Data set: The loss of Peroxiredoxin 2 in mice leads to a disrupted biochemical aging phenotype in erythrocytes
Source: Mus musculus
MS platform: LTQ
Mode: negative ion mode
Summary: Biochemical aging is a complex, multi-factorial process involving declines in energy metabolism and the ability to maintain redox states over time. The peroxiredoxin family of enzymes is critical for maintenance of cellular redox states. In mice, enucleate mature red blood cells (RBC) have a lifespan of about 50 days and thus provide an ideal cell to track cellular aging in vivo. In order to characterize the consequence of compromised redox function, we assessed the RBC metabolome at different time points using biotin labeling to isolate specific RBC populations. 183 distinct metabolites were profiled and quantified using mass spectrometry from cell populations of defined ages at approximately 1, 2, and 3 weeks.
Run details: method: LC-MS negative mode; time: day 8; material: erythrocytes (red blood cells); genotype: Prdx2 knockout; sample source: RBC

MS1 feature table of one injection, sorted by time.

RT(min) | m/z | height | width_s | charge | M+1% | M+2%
3.05 | 334.6 | 2.3e3 | 10 | 1 | 31 | -
3.05 | 194.3 | 1.9e3 | 11 | - | - | -
3.05 | 339.8 | 1.0e3 | 1 | - | - | -
3.05 | 370.4 | 1.0e3 | 6 | - | - | -
3.05 | 441.5 | 1.0e3 | 2 | - | - | -
3.05 | 401.0 | 9.8e2 | 6 | - | - | -
3.05 | 274.3 | 9.3e2 | 8 | - | - | -
3.06 | 603.4 | 3.4e3 | 2 | 1 | 38 | -
3.06 | 110.3 | 1.2e3 | 5 | - | - | -
3.06 | 298.5 | 1.1e3 | 5 | - | - | -
3.06 | 398.0 | 9.7e2 | 4 | - | - | -
3.06 | 250.8 | 4.0e3 | 10 | - | - | -
3.06 | 267.1 | 1.8e3 | 15 | - | - | -
3.06 | 338.6 | 1.5e3 | 10 | - | - | -
3.06 | 259.1 | 1.0e3 | 16 | - | - | -
3.07 | 315.9 | 1.3e3 | 4 | - | - | -
3.07 | 417.4 | 9.4e2 | 9 | - | - | -
3.08 | 228.9 | 9.2e3 | 11 | - | - | -
3.08 | 350.5 | 1.6e3 | 6 | - | - | -
3.08 | 312.1 | 1.3e3 | 3 | - | - | -
3.08 | 356.2 | 1.0e3 | 4 | - | - | -
3.09 | 440.5 | 1.4e3 | 5 | - | - | -
3.09 | 206.3 | 1.1e3 | 8 | - | - | -
3.09 | 273.0 | 9.4e2 | 5 | - | - | -
3.09 | 228.1 | 8.4e3 | 3 | - | - | -
3.09 | 462.2 | 5.4e3 | 2 | 1 | 32 | -
3.09 | 286.7 | 2.3e3 | 4 | - | - | -
3.09 | 309.2 | 1.1e3 | 6 | - | - | -
3.09 | 224.2 | 9.5e2 | 9 | - | - | -
3.10 | 385.3 | 1.1e3 | 4 | - | - | -
3.10 | 373.6 | 1.0e3 | 7 | - | - | -
3.11 | 272.2 | 1.4e3 | 3 | - | - | -
3.11 | 385.0 | 1.3e3 | 4 | - | - | -
3.12 | 311.2 | 3.4e3 | 3 | - | - | -
3.12 | 511.0 | 4.1e3 | 3 | 1 | 25 | 11
3.12 | 280.1 | 2.3e3 | 2 | - | - | -
3.12 | 216.4 | 1.4e3 | 1 | - | - | -
3.12 | 337.7 | 1.1e3 | 5 | - | - | -
3.12 | 341.9 | 9.3e2 | 4 | - | - | -
3.13 | 485.9 | 1.0e4 | 2 | - | - | -
3.13 | 509.0 | 7.5e3 | 3 | 1 | 34 | -
3.13 | 325.8 | 6.6e3 | 4 | - | - | -
3.13 | 287.7 | 6.3e3 | 2 | - | - | -
3.13 | 289.8 | 4.6e3 | 3 | 1 | 32 | -
3.13 | 327.1 | 2.5e3 | 4 | - | - | -
3.13 | 484.1 | 2.4e3 | 4 | - | - | -
3.13 | 160.3 | 2.1e3 | 15 | - | - | -
3.13 | 289.0 | 1.9e3 | 4 | - | - | -
3.13 | 775.7 | 1.6e3 | 3 | - | - | -
3.13 | 301.1 | 1.6e3 | 3 | - | - | -
3.13 | 338.1 | 9.8e2 | 14 | - | - | -
3.13 | 771.8 | 9.5e2 | 2 | - | - | -
3.14 | 506.9 | 5.0e3 | 3 | 1 | 34 | -
3.15 | 327.9 | 5.6e3 | 4 | - | - | -
3.15 | 647.5 | 3.1e3 | 2 | 1 | 22 | -
3.15 | 364.2 | 1.5e3 | 8 | - | - | -
3.15 | 338.8 | 1.4e3 | 10 | - | - | -
3.15 | 431.1 | 9.9e2 | 4 | - | - | -
3.15 | 428.6 | 9.1e2 | 3 | - | - | -
3.15 | 409.6 | 2.4e3 | 2 | 1 | 25 | -
3.15 | 411.7 | 1.8e3 | 2 | - | - | -
3.15 | 494.0 | 1.3e3 | 5 | - | - | -
3.15 | 592.4 | 1.3e3 | 4 | - | - | -
3.16 | 156.4 | 2.3e3 | 9 | - | - | -
3.16 | 493.6 | 9.6e2 | 5 | - | - | -
3.17 | 385.1 | 2.7e3 | 2 | 1 | 39 | -
3.17 | 274.3 | 1.1e3 | 2 | - | - | -
3.18 | 316.3 | 1.5e3 | 2 | - | - | -
3.18 | 396.1 | 1.0e3 | 3 | - | - | -
3.18 | 331.7 | 9.8e2 | 7 | - | - | -
3.19 | 329.0 | 2.3e3 | 7 | - | - | -
3.19 | 435.5 | 1.0e3 | 2 | - | - | -
3.20 | 286.8 | 1.0e3 | 6 | - | - | -
3.20 | 237.1 | 9.7e2 | 8 | - | - | -
3.20 | 418.9 | 9.0e2 | 3 | - | - | -
3.21 | 462.1 | 9.7e3 | 2 | 1 | 28 | -
3.21 | 206.4 | 1.2e3 | 3 | - | - | -
3.22 | 120.3 | 3.8e3 | 19 | - | - | -
3.22 | 211.1 | 2.9e3 | 2 | - | - | -
3.22 | 324.8 | 1.2e3 | 2 | - | - | -
3.22 | 511.1 | 9.1e2 | 4 | - | - | -
3.23 | 246.9 | 1.3e3 | 8 | - | - | -
3.23 | 400.7 | 1.2e3 | 5 | - | - | -
3.24 | 432.4 | 1.3e3 | 3 | - | - | -
3.24 | 362.3 | 1.2e3 | 5 | - | - | -
3.24 | 396.4 | 9.4e2 | 7 | - | - | -
3.25 | 691.4 | 1.9e3 | 1 | - | - | -
3.25 | 385.3 | 1.0e3 | 3 | - | - | -
3.25 | 392.2 | 9.7e2 | 4 | - | - | -
3.25 | 416.8 | 9.6e2 | 6 | - | - | -
3.25 | 524.2 | 9.2e2 | 15 | - | - | -
3.25 | 434.1 | 1.0e3 | 4 | - | - | -
3.26 | 437.0 | 1.2e3 | 3 | - | - | -
3.27 | 197.0 | 6.0e3 | 3 | - | - | -
3.27 | 258.7 | 1.6e3 | 5 | - | - | -
3.27 | 329.5 | 1.2e3 | 2 | - | - | -
3.27 | 340.9 | 1.2e3 | 8 | - | - | -
3.27 | 292.2 | 9.9e2 | 5 | - | - | -
3.27 | 501.7 | 9.1e2 | 8 | - | - | -
3.28 | 498.0 | 1.0e3 | 3 | - | - | -
3.28 | 447.0 | 9.9e2 | 3 | - | - | -
3.28 | 272.3 | 9.9e2 | 3 | - | - | -
3.28 | 570.7 | 9.1e2 | 5 | - | - | -
3.28 | 202.3 | 2.9e3 | 2 | - | - | -
3.28 | 194.2 | 2.0e3 | 5 | - | - | -
3.28 | 174.2 | 1.3e3 | 9 | - | - | -
3.28 | 347.0 | 9.6e2 | 9 | - | - | -
3.29 | 328.1 | 1.2e3 | 6 | - | - | -
3.29 | 399.1 | 1.1e3 | 5 | - | - | -
3.29 | 273.0 | 1.1e3 | 7 | - | - | -
3.29 | 456.6 | 9.8e2 | 9 | - | - | -
3.30 | 240.1 | 2.9e3 | 2 | - | - | -
3.30 | 204.3 | 1.8e3 | 2 | - | - | -
3.31 | 246.6 | 1.5e3 | 4 | - | - | -
3.31 | 373.5 | 1.5e3 | 10 | - | - | -
3.31 | 513.5 | 1.1e3 | 6 | - | - | -
3.31 | 370.7 | 1.1e3 | 8 | - | - | -
3.31 | 378.9 | 9.7e2 | 3 | - | - | -
3.31 | 325.4 | 9.1e2 | 8 | - | - | -
3.31 | 372.9 | 2.3e3 | 4 | - | - | -
3.31 | 526.1 | 1.3e3 | 3 | 1 | 47 | -
3.32 | 735.4 | 1.9e3 | 2 | 1 | 64 | -
3.32 | 490.3 | 1.1e3 | 4 | - | - | -
3.33 | 245.0 | 5.3e3 | 3 | - | - | -
3.33 | 333.0 | 1.3e3 | 6 | - | - | -
3.33 | 326.6 | 1.2e3 | 9 | - | - | -
3.33 | 360.8 | 9.9e2 | 5 | - | - | -
3.34 | 478.1 | 1.1e3 | 3 | - | - | -
3.34 | 491.7 | 1.1e3 | 4 | - | - | -
3.35 | 269.1 | 7.8e3 | 3 | - | - | -
3.35 | 271.2 | 2.9e3 | 3 | - | - | -
3.35 | 204.1 | 1.2e3 | 4 | - | - | -
3.35 | 524.7 | 9.8e2 | 3 | - | - | -
3.35 | 454.8 | 9.7e2 | 3 | - | - | -
3.35 | 309.4 | 9.5e2 | 6 | - | - | -
3.35 | 332.1 | 1.2e3 | 3 | - | - | -
3.35 | 500.6 | 9.7e2 | 4 | - | - | -
3.36 | 208.1 | 4.0e3 | 3 | - | - | -
3.36 | 330.7 | 2.7e3 | 3 | - | - | -
3.36 | 250.2 | 1.5e3 | 5 | - | - | -
3.36 | 518.3 | 1.2e3 | 4 | - | - | -
3.36 | 508.4 | 1.1e3 | 3 | - | - | -
3.36 | 339.4 | 1.1e3 | 6 | - | - | -
3.36 | 434.8 | 1.0e3 | 6 | - | - | -
3.36 | 224.1 | 1.0e3 | 4 | - | - | -
3.36 | 358.1 | 9.9e2 | 4 | - | - | -
3.36 | 340.4 | 9.7e2 | 2 | - | - | -
3.36 | 378.5 | 9.5e2 | 14 | - | - | -
3.37 | 479.9 | 1.3e3 | 3 | - | - | -
3.37 | 442.5 | 9.8e2 | 7 | - | - | -
3.38 | 252.1 | 1.1e4 | 3 | - | - | -
3.38 | 312.5 | 2.6e3 | 17 | - | - | -
3.38 | 308.6 | 1.0e3 | 8 | - | - | -
3.38 | 142.3 | 4.1e3 | 3 | - | - | -
3.38 | 156.1 | 1.4e3 | 5 | - | - | -
3.38 | 519.4 | 1.3e3 | 3 | 1 | 45 | -
3.38 | 272.3 | 1.3e3 | 5 | - | - | -
3.38 | 417.3 | 1.2e3 | 7 | - | - | -
3.38 | 327.2 | 1.2e3 | 5 | - | - | -
3.38 | 309.1 | 1.1e3 | 12 | - | - | -
3.38 | 259.1 | 1.0e3 | 10 | - | - | -
3.38 | 535.1 | 1.0e3 | 3 | 1 | 44 | -
3.38 | 274.5 | 9.4e2 | 3 | - | - | -
3.39 | 451.0 | 1.1e3 | 7 | - | - | -
3.40 | 430.1 | 1.8e3 | 2 | - | - | -
3.40 | 452.3 | 1.1e3 | 4 | - | - | -
3.40 | 480.5 | 9.7e2 | 4 | - | - | -
3.41 | 456.5 | 1.5e3 | 7 | - | - | -
3.41 | 484.6 | 1.3e3 | 4 | - | - | -
3.41 | 600.7 | 9.8e2 | 4 | - | - | -
3.41 | 313.0 | 4.3e3 | 3 | 1 | 26 | 27
3.41 | 301.4 | 9.6e2 | 4 | - | - | -
3.42 | 461.2 | 1.3e3 | 4 | - | - | -
3.42 | 539.7 | 9.3e2 | 5 | - | - | -
3.43 | 401.0 | 2.0e3 | 4 | - | - | -
3.43 | 272.7 | 1.5e3 | 5 | - | - | -
3.43 | 460.2 | 1.5e3 | 6 | - | - | -
3.43 | 303.3 | 1.1e3 | 9 | - | - | -
3.43 | 327.9 | 1.1e3 | 3 | - | - | -
3.43 | 524.7 | 9.3e2 | 6 | - | - | -
3.44 | 154.2 | 1.8e3 | 13 | - | - | -
3.44 | 338.4 | 1.3e3 | 7 | - | - | -
3.44 | 432.2 | 8.4e3 | 2 | 1 | 27 | -
3.44 | 328.5 | 2.0e3 | 4 | - | - | -
3.44 | 350.6 | 1.9e3 | 22 | - | - | -
3.44 | 246.9 | 1.6e3 | 11 | - | - | -
3.44 | 224.1 | 1.2e3 | 3 | - | - | -
3.44 | 454.2 | 1.2e3 | 2 | - | - | -
3.44 | 517.7 | 9.8e2 | 3 | - | - | -
3.44 | 400.4 | 9.3e2 | 6 | - | - | -
3.44 | 336.8 | 9.2e2 | 4 | - | - | -
3.45 | 525.8 | 1.9e3 | 3 | - | - | -
3.45 | 240.2 | 1.2e3 | 4 | - | - | -
3.45 | 315.4 | 1.2e3 | 4 | - | - | -
3.46 | 479.1 | 1.2e3 | 5 | - | - | -
3.48 | 478.4 | 9.2e2 | 5 | - | - | -
3.48 | 372.7 | 1.8e3 | 8 | - | - | -
3.48 | 418.6 | 1.7e3 | 5 | - | - | -
3.48 | 287.2 | 9.9e2 | 5 | - | - | -
3.48 | 436.7 | 9.0e2 | 5 | - | - | -
